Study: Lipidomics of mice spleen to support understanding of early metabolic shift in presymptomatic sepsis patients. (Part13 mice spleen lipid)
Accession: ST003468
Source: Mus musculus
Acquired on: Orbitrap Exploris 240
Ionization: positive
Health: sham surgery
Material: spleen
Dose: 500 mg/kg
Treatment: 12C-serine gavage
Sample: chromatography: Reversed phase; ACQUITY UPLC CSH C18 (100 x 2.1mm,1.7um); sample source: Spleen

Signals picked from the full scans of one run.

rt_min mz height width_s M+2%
0.54 241.215 1.9e6 3 -
0.54 265.196 7.0e5 3 -
0.55 221.170 1.8e6 3 -
0.55 362.759 1.7e6 3 -
0.55 445.288 1.1e6 3 -
0.55 256.850 9.3e5 3 -
0.55 441.332 8.6e5 3 -
0.55 489.314 8.2e5 3 -
0.55 467.301 7.5e5 4 -
0.55 511.327 7.0e5 3 -
0.55 533.340 6.8e5 3 -
0.55 235.185 6.8e5 3 -
0.55 469.363 6.7e5 3 -
0.55 315.204 6.0e5 3 -
0.55 599.381 4.6e5 2 -
0.55 577.367 3.9e5 3 -
0.56 768.536 1.5e6 3 -
0.56 585.375 1.5e6 3 -
0.56 696.437 1.3e6 3 -
0.56 246.206 1.2e6 3 -
0.56 423.275 1.1e6 2 -
0.56 629.400 1.0e6 3 -
0.56 401.261 9.7e5 3 -
0.56 740.463 8.4e5 3 -
0.56 784.489 6.9e5 3 -
0.56 379.249 5.6e5 3 -
0.56 392.748 3.7e5 3 -
0.56 370.735 3.6e5 2 -
0.56 293.191 2.4e5 3 -
0.57 518.317 4.3e5 2 -
0.57 258.170 2.2e5 3 -
0.57 304.300 2.2e5 7 -
0.58 328.233 2.1e6 3 -
0.58 402.269 1.6e6 4 -
0.58 217.106 1.3e6 6 -
0.59 358.244 2.0e6 3 -
0.59 244.227 1.9e6 4 -
0.59 351.243 1.8e6 5 -
0.59 434.780 1.3e6 5 -
0.59 372.259 1.2e6 5 -
0.60 257.180 1.0e6 3 -
0.60 227.448 9.1e5 3 -
0.60 325.222 8.9e5 3 -
0.62 358.259 1.5e6 3 -
0.62 367.168 8.5e5 3 -
0.63 327.067 1.4e6 3 -
0.63 471.306 1.2e6 3 -
0.64 375.210 1.2e6 5 -
0.64 445.636 1.2e6 5 -
0.64 300.181 4.8e5 3 -
0.65 236.024 1.3e6 5 -
0.65 384.296 1.2e6 5 -
0.65 224.084 8.1e5 4 -
0.66 367.269 1.7e6 5 -
0.66 226.180 1.3e6 4 -
0.66 298.217 5.1e5 5 -
0.66 282.996 3.9e5 3 -
0.67 724.966 1.3e6 11 -
0.67 667.951 1.0e6 6 -
0.67 445.970 9.2e5 6 -
0.67 442.337 6.7e5 5 -
0.67 401.068 5.2e5 3 -
0.67 288.181 3.4e5 3 -
0.67 429.220 3.1e5 3 -
0.68 357.215 1.9e6 5 -
0.68 483.647 1.1e6 10 -
0.68 484.315 5.5e5 3 -
0.68 214.918 3.6e5 4 -
0.69 399.070 9.5e5 4 -
0.69 250.178 6.6e5 5 -
0.70 228.196 1.5e6 5 -
0.70 211.169 3.1e5 3 -
0.71 308.028 1.8e6 3 -
0.71 498.803 1.6e6 10 -
0.71 219.712 8.8e5 6 -
0.71 299.062 5.8e5 3 -
0.71 377.191 5.1e5 3 -
0.71 202.123 4.2e5 2 -
0.72 297.106 1.7e6 5 -
0.72 310.025 8.7e5 3 -
0.73 547.280 1.4e6 4 -
0.73 421.318 1.2e6 3 -
0.73 463.364 1.1e6 3 -
0.73 486.266 9.4e5 6 -
0.73 461.294 8.5e5 5 -
0.73 500.302 7.9e5 6 -
0.75 325.027 2.0e6 3 -
0.75 514.297 1.9e6 6 -
0.75 680.291 1.8e6 3 -
0.75 297.133 1.7e6 4 -
0.75 277.107 1.7e6 3 -
0.75 627.385 1.4e6 6 -
0.75 483.248 1.1e6 3 -
0.76 473.265 1.9e6 5 -
0.76 441.208 1.4e6 3 -
0.76 910.492 1.4e6 4 -
0.76 227.450 1.1e6 4 -
0.76 476.266 9.7e5 5 -
0.76 289.191 8.4e5 3 -
0.76 341.089 7.8e5 5 -
